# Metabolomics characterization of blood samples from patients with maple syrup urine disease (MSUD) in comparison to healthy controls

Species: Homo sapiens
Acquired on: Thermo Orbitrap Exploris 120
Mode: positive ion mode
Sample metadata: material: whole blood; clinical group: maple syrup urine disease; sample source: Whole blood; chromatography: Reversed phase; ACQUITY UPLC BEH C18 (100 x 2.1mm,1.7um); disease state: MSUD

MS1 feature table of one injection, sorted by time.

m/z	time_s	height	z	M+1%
111.0806	104	1.3e5	-	-
329.1960	104	1.3e5	-	-
180.0655	104	5.2e5	-	-
604.3265	104	4.0e5	1	31
255.1128	104	3.7e5	-	-
290.1962	104	2.1e5	-	-
390.2122	104	1.7e5	-	-
328.1755	104	1.6e5	-	-
318.3003	104	1.5e5	-	-
432.2956	104	1.4e5	-	-
451.1936	104	1.2e5	-	-
344.1704	104	1.2e5	-	-
440.3371	105	1.3e6	1	29
274.2741	105	9.2e5	1	17
342.2638	105	4.4e5	-	-
333.2059	105	3.0e5	-	-
216.1958	105	2.5e5	-	-
174.0122	105	2.3e5	-	-
339.1799	105	2.2e5	-	-
494.1924	105	1.9e5	-	-
349.2001	105	1.8e5	-	-
207.1240	105	1.6e5	-	-
626.3538	105	6.8e5	1	33
283.1542	105	4.0e5	-	-
318.1911	105	3.8e5	-	-
343.2115	105	3.3e5	-	-
297.1698	105	2.4e5	-	-
346.1860	105	2.4e5	-	-
379.1726	105	2.0e5	-	-
372.2017	105	2.0e5	-	-
270.1700	105	1.9e5	-	-
304.2118	105	1.9e5	-	-
244.1544	105	1.6e5	-	-
183.1379	105	1.6e5	-	-
335.1463	105	1.5e5	-	-
302.1387	105	5.8e5	-	-
552.3298	105	4.7e5	-	-
267.1592	105	4.4e5	-	-
300.1806	105	2.8e5	-	-
255.1592	105	2.8e5	-	-
183.0781	105	2.6e5	-	-
251.1642	105	2.5e5	-	-
158.0601	105	2.0e5	-	-
225.1486	105	2.0e5	-	-
393.1881	105	1.7e5	-	-
307.1515	105	1.7e5	-	-
397.2217	105	1.7e5	-	-
356.2795	105	1.5e5	-	-
349.1620	105	1.4e5	-	-
510.2827	105	1.4e5	-	-
185.1172	105	1.3e5	-	-
446.2385	105	1.2e5	-	-
165.1274	105	1.2e5	-	-
365.2321	106	3.5e5	-	-
110.5219	106	3.4e5	-	-
344.2067	106	3.1e5	-	-
285.1697	106	2.8e5	-	-
281.1386	106	2.7e5	-	-
368.2795	106	2.6e5	-	-
330.1911	106	2.6e5	-	-
376.2329	106	2.5e5	-	-
318.2275	106	2.1e5	-	-
448.3057	106	2.0e5	-	-
415.2087	106	2.0e5	-	-
99.0138	106	1.9e5	-	-
112.5198	106	1.9e5	-	-
207.1379	106	1.8e5	-	-
442.3527	106	1.7e5	-	-
395.2417	106	1.7e5	-	-
272.2584	106	1.4e5	-	-
532.2664	106	1.2e5	-	-
467.2257	106	1.2e5	-	-
244.1907	106	1.0e6	1	15
226.1802	106	9.7e5	1	11
348.2744	106	5.5e5	-	-
374.2173	106	2.8e5	-	-
320.2068	106	2.6e5	-	-
327.1803	106	2.2e5	-	-
341.1959	106	2.1e5	-	-
418.2436	106	2.0e5	-	-
342.1911	106	1.8e5	-	-
266.1724	106	1.7e5	-	-
272.1857	106	1.6e5	-	-
232.1366	106	1.4e5	-	-
335.2217	106	9.3e5	1	20
393.2249	106	5.8e5	1	19
616.1769	106	5.2e5	1	44
347.1601	106	3.3e5	-	-
344.2795	106	3.3e5	-	-
358.2224	106	3.2e5	-	-
298.2740	106	3.1e5	-	-
230.2478	106	3.0e5	-	-
438.3214	106	2.8e5	-	-
407.2039	106	2.2e5	-	-
417.2242	106	1.5e5	-	-
423.2354	106	7.3e5	1	23
330.2275	106	3.0e5	-	-
83.0605	106	2.5e5	-	-
351.1781	106	1.9e5	-	-
430.2434	106	1.9e5	-	-
309.1691	106	1.8e5	-	-
857.3708	106	1.7e5	-	-
395.2050	106	1.7e5	-	-
199.1329	106	1.6e5	-	-
392.2278	106	1.5e5	-	-
177.1274	106	1.4e5	-	-
399.2377	106	1.4e5	-	-
418.2799	107	4.8e5	-	-
110.5218	107	4.3e5	-	-
249.1486	107	2.1e5	-	-
420.2592	107	2.0e5	-	-
353.1955	107	1.8e5	-	-
333.1922	107	1.6e5	-	-
406.2880	107	1.2e5	-	-
317.2110	107	3.1e5	-	-
439.2090	107	3.0e5	-	-
347.2212	107	1.9e5	-	-
386.2173	107	1.8e5	-	-
215.1641	107	1.5e5	-	-
409.1984	107	1.3e5	-	-
387.2741	107	6.8e5	-	-
350.2540	107	4.2e5	-	-
422.3114	107	3.8e5	-	-
316.2118	107	2.7e5	-	-
400.2330	107	2.5e5	-	-
302.1153	107	2.4e5	-	-
325.2010	107	2.2e5	-	-
550.3140	107	2.1e5	-	-
197.1536	107	1.9e5	-	-
390.2486	107	1.9e5	-	-
293.1748	107	1.5e5	-	-
369.2633	107	1.3e5	-	-
410.2537	107	1.3e5	-	-
214.1801	107	5.7e5	-	-
391.2090	107	3.9e5	-	-
346.2224	107	3.6e5	-	-
388.2694	107	3.4e5	-	-
360.2381	107	3.0e5	-	-
388.2331	107	2.5e5	-	-
337.2373	107	2.5e5	-	-
446.3113	107	2.3e5	-	-
328.2119	107	2.1e5	-	-
348.2381	107	2.0e5	-	-
416.2279	107	1.9e5	-	-
258.1700	107	1.9e5	-	-
323.1853	107	1.9e5	-	-
179.1430	107	1.8e5	-	-
363.1773	107	1.8e5	-	-
381.2269	107	1.8e5	-	-
321.1673	107	1.7e5	-	-
151.1118	107	1.6e5	-	-
279.1593	107	1.5e5	-	-
356.2067	107	1.5e5	-	-
313.2010	107	1.4e5	-	-
361.2221	107	1.3e5	-	-
237.1486	108	2.8e5	-	-
227.2005	108	2.6e5	-	-
857.5707	108	2.5e5	-	-
421.2195	108	2.5e5	-	-
299.1853	108	2.5e5	-	-
372.2380	108	2.5e5	-	-
221.1536	108	1.6e5	-	-
307.1904	108	1.2e5	-	-
110.5219	108	6.7e5	-	-
370.2951	108	3.1e5	-	-
414.2850	108	2.4e5	-	-
253.1799	108	2.1e5	-	-
274.0839	108	2.0e5	-	-
370.2223	108	1.6e5	-	-
279.0393	108	1.4e5	-	-
359.2211	108	1.3e5	-	-
419.2034	108	1.1e5	-	-
442.2434	108	1.1e5	-	-
372.3108	108	8.8e5	-	-
300.2897	108	6.6e5	1	19
195.1379	108	3.5e5	-	-
282.2791	108	2.8e5	-	-
422.3263	108	2.6e5	-	-
257.0574	108	2.5e5	-	-
302.3053	108	2.5e5	-	-
239.1643	108	2.4e5	-	-
384.2382	108	2.2e5	-	-
414.2485	108	2.1e5	-	-
300.2169	108	1.7e5	-	-
375.1550	108	1.7e5	-	-
472.2906	108	1.6e5	-	-
245.2111	108	1.6e5	-	-
425.2520	108	1.5e5	-	-
465.2455	108	1.4e5	-	-
379.1512	108	1.4e5	-	-
379.2479	108	1.3e5	-	-
431.2032	108	1.1e5	-	-
343.2955	108	8.7e5	1	20
386.2538	108	4.2e5	-	-
227.1642	108	3.5e5	-	-
374.2536	108	2.2e5	-	-
112.5197	108	2.0e5	-	-
446.2749	108	2.0e5	-	-
442.2799	108	1.8e5	-	-
334.2224	108	1.7e5	-	-
458.2750	108	1.7e5	-	-
243.1591	108	1.7e5	-	-
377.1927	108	1.6e5	-	-
405.1878	108	1.5e5	-	-
312.2170	108	1.2e5	-	-
108.5178	108	1.2e5	-	-
398.3265	109	1.2e6	1	26
321.1333	109	6.3e5	1	27
448.3422	109	5.7e5	1	31
402.2486	109	3.0e5	-	-
269.1748	109	2.7e5	-	-
311.2217	109	2.2e5	-	-
281.1750	109	1.8e5	-	-
379.2101	109	1.6e5	-	-
337.2004	109	1.5e5	-	-
355.2115	109	1.5e5	-	-
447.2345	109	1.3e5	-	-
479.2613	109	1.2e5	-	-
169.1223	109	1.2e5	-	-
166.0863	109	1.4e6	-	-
295.2268	109	1.1e6	1	22
246.1523	109	4.6e5	-	-
211.1329	109	4.5e5	-	-
99.0138	109	4.0e5	-	-
536.3349	109	4.0e5	-	-
534.2829	109	3.4e5	1	50
497.3433	109	2.9e5	-	-
213.1485	109	2.9e5	-	-
319.2267	109	2.5e5	-	-
362.2174	109	2.5e5	-	-
365.1940	109	2.3e5	-	-
345.1444	109	2.2e5	-	-
342.2275	109	2.1e5	-	-
444.2591	109	1.7e5	-	-
476.2768	109	1.7e5	-	-
386.3265	109	1.6e5	-	-
298.3468	109	1.6e5	-	-
508.3764	109	1.6e5	-	-
314.2407	109	1.3e5	-	-
405.2846	109	7.3e5	-	-
343.1152	109	3.1e5	-	-
478.3109	109	2.2e5	-	-
364.2330	109	1.4e5	-	-
235.1693	109	1.3e5	-	-
322.1860	110	3.0e5	-	-
373.3142	110	2.2e5	-	-
277.1282	110	1.9e5	-	-
299.1101	110	1.5e5	-	-
258.2064	110	1.5e5	-	-
444.2440	110	1.2e5	-	-
330.3367	110	7.5e5	1	22
450.3579	110	5.2e5	-	-
269.1285	110	4.1e5	-	-
407.1831	110	1.9e5	-	-
350.2173	110	1.8e5	-	-
271.1903	110	1.7e5	-	-
356.2433	110	1.7e5	-	-
416.3006	110	1.6e5	-	-
332.2433	110	1.6e5	-	-
477.2461	110	1.4e5	-	-
537.3387	110	1.4e5	-	-
250.1777	110	4.0e5	-	-
416.2642	110	3.1e5	-	-
344.2431	110	2.9e5	-	-
167.9985	110	2.4e5	-	-
430.2800	110	2.0e5	-	-
266.1516	110	2.0e5	-	-
91.5047	110	1.9e5	-	-
90.0084	110	1.8e5	-	-
441.1885	110	1.8e5	-	-
412.2695	110	1.7e5	-	-
516.2715	110	1.7e5	-	-
560.2989	110	1.6e5	-	-
363.2528	110	1.5e5	-	-
484.2564	110	1.4e5	-	-
478.7588	110	1.2e5	-	-
125.5296	110	1.1e5	-	-
474.3062	110	1.1e5	-	-
428.3647	110	7.9e5	-	-
113.0169	110	3.8e5	-	-
482.3605	110	2.4e5	-	-
404.2643	110	2.4e5	-	-
98.0138	110	2.3e5	-	-
522.3555	110	1.7e5	-	-
225.1849	110	1.6e5	-	-
219.1380	110	1.4e5	-	-
381.1674	110	1.2e5	-	-
352.2250	110	1.2e5	-	-
379.2458	110	1.2e5	-	-
194.0812	111	4.4e5	-	-
211.1692	111	1.9e5	-	-
281.2951	111	1.9e5	-	-
779.5190	111	1.1e5	-	-
304.2999	111	4.6e5	-	-
273.2537	111	2.4e5	-	-
116.5244	111	1.6e5	-	-
412.3421	111	1.6e5	-	-
492.2725	111	1.4e5	-	-
374.2901	111	1.4e5	-	-
193.1587	111	1.4e5	-	-
279.0934	111	6.6e5	-	-
443.2404	111	5.1e5	-	-
365.1725	111	1.6e5	-	-
126.9721	111	1.6e5	-	-
221.1172	111	1.4e5	-	-
367.1880	111	1.2e5	-	-
99.0138	111	4.3e5	-	-
372.2744	111	3.5e5	-	-
112.5198	111	2.7e5	-	-
550.2336	111	2.3e5	-	-
534.3186	111	2.0e5	-	-
369.0743	111	1.9e5	-	-
213.1488	111	1.7e5	-	-
419.2398	111	1.5e5	-	-
155.9934	111	1.4e5	-	-
265.1801	111	1.3e5	-	-
203.2005	111	1.2e5	-	-
272.2221	111	1.1e5	-	-
379.2101	111	1.1e5	-	-
402.3487	112	4.6e5	-	-
367.0739	112	3.6e5	-	-
526.2650	112	3.3e5	-	-
284.3312	112	1.6e5	-	-
555.3068	112	1.6e5	-	-
233.1536	112	1.6e5	-	-
476.3735	112	1.5e5	-	-
562.3139	112	1.4e5	-	-
414.3578	112	4.2e5	-	-
131.9744	112	3.5e5	-	-
94.0452	112	2.5e5	-	-
213.6004	112	2.4e5	-	-
444.2956	112	2.3e5	-	-
478.2571	112	2.3e5	-	-
90.0084	112	2.1e5	-	-
432.3107	112	1.8e5	-	-
430.3892	112	1.6e5	-	-
547.8112	112	1.5e5	-	-
280.0967	112	1.2e5	-	-
305.3031	112	1.1e5	-	-
452.3735	112	8.9e5	1	32
272.1281	112	6.0e5	-	-
313.2373	112	5.3e5	-	-
405.2244	112	4.3e5	1	26
293.2111	112	2.9e5	-	-
479.2473	112	2.7e5	2	50
389.1724	112	2.3e5	-	-
376.3056	112	2.2e5	-	-
779.6103	112	2.0e5	-	-
89.0084	112	1.4e5	-	-
258.2063	112	1.4e5	-	-
472.3270	112	1.2e5	-	-
363.2159	112	1.1e5	-	-
358.3680	113	1.1e6	1	26
454.3892	113	9.5e5	1	27
369.2037	113	6.8e5	1	23
400.2695	113	5.1e5	1	23
378.2405	113	5.0e5	-	-
463.2331	113	4.6e5	-	-
99.0137	113	4.5e5	-	-
421.1989	113	4.4e5	-	-
402.2850	113	4.0e5	-	-
450.3215	113	3.5e5	-	-
367.2478	113	2.3e5	-	-
470.2415	113	2.2e5	-	-
189.0870	113	2.0e5	-	-
358.2588	113	2.0e5	-	-
283.1904	113	1.9e5	-	-
408.2591	113	1.9e5	-	-
373.1984	113	1.8e5	-	-
360.2744	113	1.7e5	-	-
346.2587	113	1.7e5	-	-
449.2504	113	1.6e5	-	-
255.2318	113	1.4e5	-	-
277.1799	113	1.4e5	-	-
456.2957	113	1.3e5	-	-
108.5178	113	1.3e5	-	-
297.2060	113	1.2e5	-	-
440.3736	113	1.2e5	-	-
489.2808	113	1.1e5	-	-
456.2596	113	1.1e5	-	-
349.2373	113	3.9e5	1	29
430.3163	113	3.8e5	-	-
569.8244	113	3.2e5	-	-
577.3203	113	2.0e5	-	-
457.2339	113	1.9e5	-	-
151.0754	113	1.4e5	-	-
116.0708	113	1.3e5	-	-
505.2773	113	1.2e5	-	-
348.2744	113	1.2e5	-	-
559.2908	113	1.2e5	-	-
500.3221	113	1.2e5	-	-
385.2584	113	1.1e5	-	-
472.2392	113	2.0e5	-	-
192.1383	113	1.8e5	-	-
223.1692	113	1.7e5	-	-
407.2404	113	7.3e5	1	19
119.0138	113	4.5e5	-	-
368.2431	113	3.0e5	-	-
576.3124	113	1.5e5	-	-
519.2916	113	1.4e5	-	-
